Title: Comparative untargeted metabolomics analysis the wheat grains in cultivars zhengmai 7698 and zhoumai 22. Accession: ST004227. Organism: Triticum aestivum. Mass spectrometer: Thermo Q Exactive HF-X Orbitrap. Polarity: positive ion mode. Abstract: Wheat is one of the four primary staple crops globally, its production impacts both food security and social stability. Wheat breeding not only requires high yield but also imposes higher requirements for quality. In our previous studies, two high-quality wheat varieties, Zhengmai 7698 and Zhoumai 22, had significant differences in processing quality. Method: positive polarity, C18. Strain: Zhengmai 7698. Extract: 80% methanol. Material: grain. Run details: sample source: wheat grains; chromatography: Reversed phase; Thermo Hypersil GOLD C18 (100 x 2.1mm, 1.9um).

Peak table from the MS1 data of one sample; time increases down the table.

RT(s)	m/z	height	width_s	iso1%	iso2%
338	361.1472	9.0e6	5	16	-
338	301.1074	7.8e6	5	19	-
338	261.0372	3.8e6	4	-	-
338	233.0812	1.0e7	5	16	-
338	459.2571	9.2e6	7	25	-
338	427.2308	6.9e6	27	27	-
338	245.1151	6.4e6	5	-	-
338	397.1263	5.4e6	5	-	-
338	273.1310	4.8e6	5	-	-
338	291.2432	4.3e6	5	-	-
338	353.1362	4.3e6	5	-	-
338	123.0807	4.1e6	28	-	-
339	179.0706	9.4e6	5	-	-
339	197.0786	8.2e6	4	-	-
339	309.1674	7.3e6	11	-	-
339	457.2414	6.5e6	10	24	-
339	667.2364	4.3e6	10	35	-
339	137.0598	4.0e6	15	-	-
339	345.0954	3.3e6	11	-	-
340	395.1103	1.2e7	5	22	-
340	343.1364	5.1e6	4	-	-
340	637.2260	4.8e6	7	38	-
340	355.1177	4.3e6	8	-	-
340	575.3041	3.9e6	23	28	-
340	411.1999	1.3e7	20	23	-
340	441.1524	1.2e7	5	22	-
340	429.1734	8.0e6	4	16	-
340	647.3253	4.4e6	8	34	-
340	1244.5638	3.4e6	4	135	-
340	250.1417	3.3e6	4	-	-
341	1244.8143	5.2e6	5	81	-
341	393.1174	3.7e6	5	-	-
341	561.3254	1.2e7	12	27	-
341	289.0684	1.1e7	5	14	-
341	129.0548	8.3e6	4	-	-
341	161.0810	8.0e6	4	-	-
341	241.1048	6.3e6	5	-	-
341	179.1070	6.3e6	21	-	-
341	665.2212	5.9e6	5	38	-
341	209.1539	4.1e6	7	-	-
341	245.1386	3.4e6	5	-	-
341	501.3059	3.3e6	5	-	-
342	285.1310	1.6e7	5	13	-
342	389.1420	1.4e7	5	17	-
342	359.1314	8.9e6	5	15	-
342	227.1644	5.6e6	4	-	-
342	485.1593	5.5e6	5	-	-
342	453.1734	3.6e6	4	-	-
342	497.1996	8.7e6	5	24	-
342	327.0842	4.2e6	5	-	-
342	191.1432	3.9e6	9	-	-
343	249.1464	2.4e7	7	14	-
343	241.1435	2.1e7	5	14	-
343	301.1624	1.1e7	5	15	-
343	275.0916	9.6e6	5	21	-
343	225.1001	8.4e6	4	-	-
343	269.1361	8.3e6	5	-	-
343	146.0601	4.1e6	5	-	-
343	287.0529	3.4e6	4	-	-
344	267.0149	7.7e6	5	-	-
344	479.1892	6.9e6	7	-	-
344	323.1468	6.2e6	11	19	-
344	297.0736	5.7e6	5	-	-
344	305.0999	5.1e6	5	-	-
344	443.2257	3.8e6	8	-	-
344	409.0899	3.7e6	5	-	-
344	635.2102	3.5e6	5	-	-
344	311.1467	1.6e7	4	18	-
344	221.1152	6.5e6	14	-	-
344	116.1073	6.0e6	4	-	-
344	383.2043	5.8e6	18	-	-
344	240.1572	5.7e6	4	-	-
344	275.1255	3.7e6	12	-	-
345	393.1885	1.4e7	8	20	-
345	185.0575	5.6e6	4	-	-
345	163.0756	2.1e7	4	12	-
345	195.0629	6.0e6	4	-	-
346	307.1518	6.3e6	23	-	-
346	307.1884	6.2e6	30	-	-
346	325.1989	4.4e6	34	-	-
346	311.1831	3.6e6	27	-	-
347	961.4205	1.6e7	5	61	-
347	961.1703	1.2e7	6	129	-
347	947.1651	1.2e7	5	18	-
347	955.9252	1.1e7	5	70	-
347	955.6749	1.1e7	5	102	-
347	946.9148	9.3e6	5	100	-
347	233.1151	8.1e6	8	-	-
347	960.9200	6.1e6	5	-	-
347	1273.5639	5.3e6	5	207	-
347	942.1705	5.2e6	5	-	-
347	705.3670	5.1e6	9	40	-
347	1254.5565	4.9e6	4	157	-
347	323.1832	4.7e6	41	-	-
347	946.6645	4.4e6	5	-	-
347	395.2050	3.8e6	5	-	-
347	966.6658	3.7e6	5	93	-
347	218.2117	3.3e6	4	-	-
347	321.1310	1.1e7	4	18	-
347	941.6698	9.6e6	4	18	-
347	941.4194	7.2e6	5	116	-
347	273.1674	7.1e6	5	-	-
347	947.6659	6.2e6	5	-	-
347	791.3679	4.0e6	15	39	-
347	966.9160	3.7e6	5	69	-
347	941.1687	3.5e6	5	-	-
348	557.2934	1.2e7	26	29	-
348	330.1313	9.4e6	4	-	-
348	955.4245	4.6e6	5	-	-
348	703.3514	4.3e6	13	35	-
348	393.2248	1.1e7	38	-	-
348	399.1628	9.1e6	4	16	-
348	283.0919	8.0e6	4	-	-
348	279.1569	5.4e6	41	-	-
348	439.2306	5.3e6	23	-	-
348	137.0962	4.6e6	23	-	-
348	177.1276	3.8e6	5	-	-
348	533.2567	3.8e6	7	-	-
348	555.2776	3.5e6	27	-	-
349	195.1382	6.4e6	5	-	-
349	285.1076	4.7e6	4	-	-
350	414.3368	5.1e6	5	-	-
350	220.1310	3.5e6	4	-	-
350	223.1306	2.3e7	11	12	-
350	222.1467	1.8e7	5	13	-
350	233.0763	9.2e6	4	-	-
350	217.1437	7.6e6	4	-	-
350	308.2221	6.0e6	4	-	-
350	265.0698	5.2e6	4	-	-
350	201.0887	5.1e6	4	-	-
350	259.0857	4.7e6	4	-	-
350	243.0886	4.5e6	5	-	-
350	161.0962	4.3e6	5	-	-
350	437.2149	4.1e6	17	-	-
351	342.1161	2.2e7	5	17	-
351	367.2093	1.9e7	15	19	-
351	267.1205	1.5e7	7	13	-
351	885.2428	6.1e6	5	45	-
351	320.1342	5.2e6	5	-	-
351	195.0993	1.3e7	5	-	-
351	235.1306	1.1e7	5	14	-
351	193.1199	8.2e6	4	-	-
351	321.1675	5.1e6	34	-	-
351	391.2091	5.0e6	34	21	-
351	695.2313	4.5e6	5	-	-
352	277.1412	5.4e6	29	-	-
352	175.0966	5.2e6	4	-	-
352	261.1013	3.7e6	4	-	-
352	143.0704	3.7e6	4	-	-
353	109.1015	1.7e7	5	11	-
353	267.1568	7.0e6	29	-	-
353	291.1568	5.9e6	28	20	-
353	303.1568	3.8e6	17	-	-
353	365.1937	1.1e7	21	22	-
353	287.1253	3.9e6	5	-	-
353	251.1622	3.4e6	9	-	-
354	197.1148	9.8e6	5	-	-
354	397.1835	5.7e6	5	-	-
354	293.1361	4.3e6	34	-	-
354	291.1204	4.1e6	16	-	-
354	263.1732	4.1e6	4	-	-
354	471.1629	1.0e7	5	25	-
354	215.1255	9.5e6	7	-	-
354	417.1543	8.4e6	6	25	-
354	345.1310	4.9e6	5	-	-
354	433.2700	3.3e6	6	-	-
355	189.0376	1.5e7	10	-	-
355	195.0657	5.3e6	4	-	-
355	549.1941	3.9e6	5	-	-
355	199.0942	3.5e6	4	-	-
356	631.3301	2.6e7	8	31	8
356	195.0870	2.2e7	10	6	8
356	301.1047	2.1e7	5	17	-
356	163.0606	1.5e7	10	-	-
356	125.0962	7.7e6	5	-	-
356	305.2477	1.7e7	11	22	-
356	323.2581	1.4e7	7	21	-
356	254.1728	1.0e7	4	18	-
356	223.0942	7.5e6	5	-	-
356	181.0712	6.2e6	10	-	-
356	287.2371	4.0e6	15	-	-
356	417.2695	3.7e6	5	-	-
357	629.3144	1.7e7	11	30	-
357	443.2618	1.6e7	7	23	-
357	412.2390	6.8e6	28	-	-
357	371.0472	5.6e6	4	-	-
357	185.0575	8.4e6	4	-	-
357	163.0756	7.3e6	4	-	-
357	325.2739	6.6e6	8	23	-
357	145.0648	4.3e6	4	-	-
357	117.0701	3.4e6	4	-	-
358	775.3720	1.5e7	9	35	19
358	441.2462	9.9e6	23	23	-
358	265.1889	3.5e6	4	-	-
358	773.3567	1.6e7	8	38	-
358	203.0531	8.7e6	15	-	-
358	237.1099	8.3e6	5	-	-
358	421.2198	6.8e6	23	23	-
358	331.2088	6.0e6	5	-	-
358	224.1623	5.5e6	4	-	-
